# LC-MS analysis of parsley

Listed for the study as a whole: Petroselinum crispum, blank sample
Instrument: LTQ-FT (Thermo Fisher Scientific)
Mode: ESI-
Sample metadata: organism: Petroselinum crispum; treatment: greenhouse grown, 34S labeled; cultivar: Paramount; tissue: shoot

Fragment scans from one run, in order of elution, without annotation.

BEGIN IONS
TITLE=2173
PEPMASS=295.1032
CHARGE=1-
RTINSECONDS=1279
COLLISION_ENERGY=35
88.9727 4
101.0381 8
112.9417 6
115.0652 17
118.9526 7
132.9975 100
175.0898 3
186.9988 3
END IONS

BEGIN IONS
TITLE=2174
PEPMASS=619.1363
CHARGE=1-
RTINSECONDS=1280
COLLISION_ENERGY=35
277.0401 7
279.2527 8
375.0852 4
427.1229 35
429.2978 100
453.1483 4
457.0148 6
471.1538 27
525.2581 12
543.2683 29
568.8100 6
575.3489 10
587.1637 85
601.2737 41
END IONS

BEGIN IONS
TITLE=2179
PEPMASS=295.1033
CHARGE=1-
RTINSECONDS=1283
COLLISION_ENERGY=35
100.9916 7
112.9251 5
114.9288 14
118.9148 8
132.9745 100
160.9435 3
175.0723 5
END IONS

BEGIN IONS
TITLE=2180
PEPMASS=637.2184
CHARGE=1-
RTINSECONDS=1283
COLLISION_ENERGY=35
295.1295 100
END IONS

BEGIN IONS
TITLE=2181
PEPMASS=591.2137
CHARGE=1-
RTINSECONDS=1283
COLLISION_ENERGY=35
295.2265 100
END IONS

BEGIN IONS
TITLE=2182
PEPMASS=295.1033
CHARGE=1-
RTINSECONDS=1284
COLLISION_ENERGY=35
87.0324 3
89.0320 5
100.8750 8
102.0604 4
113.0961 5
114.0084 8
114.9987 12
116.0734 12
119.0179 4
133.0110 100
134.0769 58
END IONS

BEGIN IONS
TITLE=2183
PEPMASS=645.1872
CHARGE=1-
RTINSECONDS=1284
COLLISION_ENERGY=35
348.9941 3
435.1819 7
453.2091 21
513.1381 29
567.1987 41
585.2761 100
603.2587 4
613.0340 4
END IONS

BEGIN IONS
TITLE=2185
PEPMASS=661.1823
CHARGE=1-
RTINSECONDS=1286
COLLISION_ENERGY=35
411.1912 3
453.1883 10
471.2584 62
495.3112 5
513.2585 19
567.2219 9
569.1728 4
585.2839 44
601.2792 10
611.0432 4
619.2670 11
629.1288 100
643.1774 25
END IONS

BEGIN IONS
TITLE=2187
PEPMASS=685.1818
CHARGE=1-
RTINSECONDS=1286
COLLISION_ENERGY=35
303.0298 6
320.9361 6
344.8701 7
479.1174 3
521.2700 26
539.1306 8
581.2413 14
625.2205 18
667.1371 100
END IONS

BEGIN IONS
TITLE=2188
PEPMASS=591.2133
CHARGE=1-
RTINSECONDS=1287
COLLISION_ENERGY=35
295.1181 100
END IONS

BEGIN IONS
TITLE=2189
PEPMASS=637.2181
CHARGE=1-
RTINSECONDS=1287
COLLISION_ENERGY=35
295.1969 100
END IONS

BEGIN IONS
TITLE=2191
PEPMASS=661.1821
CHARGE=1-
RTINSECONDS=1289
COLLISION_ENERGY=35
411.1671 4
453.2115 5
471.1581 58
495.1981 4
513.1866 14
567.1898 10
585.2691 39
601.2994 12
619.1848 11
629.1846 100
643.1964 27
END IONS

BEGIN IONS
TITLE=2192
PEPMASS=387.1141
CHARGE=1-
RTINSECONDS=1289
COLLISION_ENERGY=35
341.0838 100
END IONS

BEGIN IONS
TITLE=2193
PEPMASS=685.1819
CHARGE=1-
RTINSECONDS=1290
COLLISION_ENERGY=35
303.0808 7
320.9550 7
345.0533 5
521.1823 18
538.9697 5
581.1663 21
625.0712 19
667.1765 100
END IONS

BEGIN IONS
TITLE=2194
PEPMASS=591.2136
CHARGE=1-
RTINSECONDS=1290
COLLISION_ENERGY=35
295.1475 100
END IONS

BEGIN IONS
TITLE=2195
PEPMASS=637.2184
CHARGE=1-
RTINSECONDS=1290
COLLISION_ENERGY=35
295.2147 100
END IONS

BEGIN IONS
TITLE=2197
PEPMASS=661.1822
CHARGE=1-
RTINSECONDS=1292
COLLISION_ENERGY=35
435.0609 5
453.1863 5
471.2057 67
513.1617 19
567.3363 13
585.2856 34
601.1891 10
611.2571 3
619.2824 10
629.1927 100
643.2285 28
END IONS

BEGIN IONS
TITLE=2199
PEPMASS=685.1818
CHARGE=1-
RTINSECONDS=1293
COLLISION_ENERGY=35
321.0411 10
345.0104 8
521.0950 20
538.9766 6
581.1783 18
625.2090 19
667.0629 100
END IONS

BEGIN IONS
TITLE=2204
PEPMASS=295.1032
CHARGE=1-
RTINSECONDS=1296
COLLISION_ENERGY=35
89.0606 7
101.0017 12
101.9827 6
113.0822 7
115.0185 22
115.9814 15
118.8796 13
128.0935 7
129.0977 4
132.9383 99
133.9892 100
161.8121 5
176.1536 6
252.1117 5
END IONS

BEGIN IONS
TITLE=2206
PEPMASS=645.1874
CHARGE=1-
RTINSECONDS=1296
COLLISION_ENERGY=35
304.8748 3
453.1066 12
513.3350 44
525.3345 4
567.1481 35
585.3010 100
603.3197 9
627.1840 3
END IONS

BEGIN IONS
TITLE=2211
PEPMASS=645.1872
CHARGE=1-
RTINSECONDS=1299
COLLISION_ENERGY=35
349.0402 3
381.1246 5
453.2432 18
513.2508 35
567.2874 36
585.2977 100
603.2535 7
END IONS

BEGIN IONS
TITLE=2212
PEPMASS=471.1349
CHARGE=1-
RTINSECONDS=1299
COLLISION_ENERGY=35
175.1003 8
321.0436 4
341.0451 100
342.3305 8
367.2930 6
387.1535 36
390.7288 4
409.2433 4
425.0393 86
453.0587 15
END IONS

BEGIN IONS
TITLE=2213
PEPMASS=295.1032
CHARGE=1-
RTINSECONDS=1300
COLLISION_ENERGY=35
86.8847 6
88.9938 11
100.9797 13
112.9466 5
114.0678 9
114.9461 20
116.0665 11
119.0378 24
128.0514 14
132.9729 100
134.0292 79
176.0769 8
251.9217 9
278.1657 6
END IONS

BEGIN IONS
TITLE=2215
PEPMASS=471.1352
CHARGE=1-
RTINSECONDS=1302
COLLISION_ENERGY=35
141.9776 4
341.2030 85
342.4101 11
373.0214 5
387.1389 67
407.1546 5
425.0180 100
453.1337 10
END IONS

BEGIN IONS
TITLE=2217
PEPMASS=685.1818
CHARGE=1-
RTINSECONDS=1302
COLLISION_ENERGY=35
304.2549 6
321.1354 4
322.2511 5
345.2481 5
346.2289 5
521.2796 10
522.2103 24
539.0063 10
581.1755 12
582.2392 13
625.1389 4
626.1151 18
667.3798 46
668.2430 100
END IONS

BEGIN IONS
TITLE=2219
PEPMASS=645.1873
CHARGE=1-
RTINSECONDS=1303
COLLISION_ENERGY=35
265.2645 22
304.9076 30
379.1631 12
397.2530 16
415.1979 36
514.5388 13
515.2863 17
529.0443 36
569.4606 33
586.7418 56
587.4554 100
603.1307 16
605.3214 98
615.2320 99
END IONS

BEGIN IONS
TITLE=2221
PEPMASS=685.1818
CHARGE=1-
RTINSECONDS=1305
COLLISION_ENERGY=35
303.0813 5
344.1260 5
363.2720 8
437.1588 5
521.1921 9
522.1530 23
539.8282 7
580.9155 5
581.5357 8
582.2205 9
626.3292 15
644.4645 6
667.2668 36
668.2798 100
END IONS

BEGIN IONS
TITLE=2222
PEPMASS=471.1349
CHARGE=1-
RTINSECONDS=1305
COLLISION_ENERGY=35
174.9595 4
191.0938 3
295.1893 3
341.1745 100
387.0830 39
413.0745 5
424.9316 97
END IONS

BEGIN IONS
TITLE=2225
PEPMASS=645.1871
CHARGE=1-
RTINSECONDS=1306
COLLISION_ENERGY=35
265.0157 32
283.1579 17
397.3867 9
415.2194 46
455.0631 7
514.8683 19
555.3118 12
568.5475 9
569.3260 8
573.3293 7
587.1833 95
605.2331 58
615.2443 100
629.2175 11
END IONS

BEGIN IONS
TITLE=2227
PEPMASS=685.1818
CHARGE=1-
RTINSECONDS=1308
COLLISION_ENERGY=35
303.2322 5
304.2608 3
321.0578 4
321.9120 3
346.2213 8
521.2181 10
522.1898 24
539.1020 3
581.5273 7
582.3701 16
626.2485 11
667.1724 29
668.2464 100
END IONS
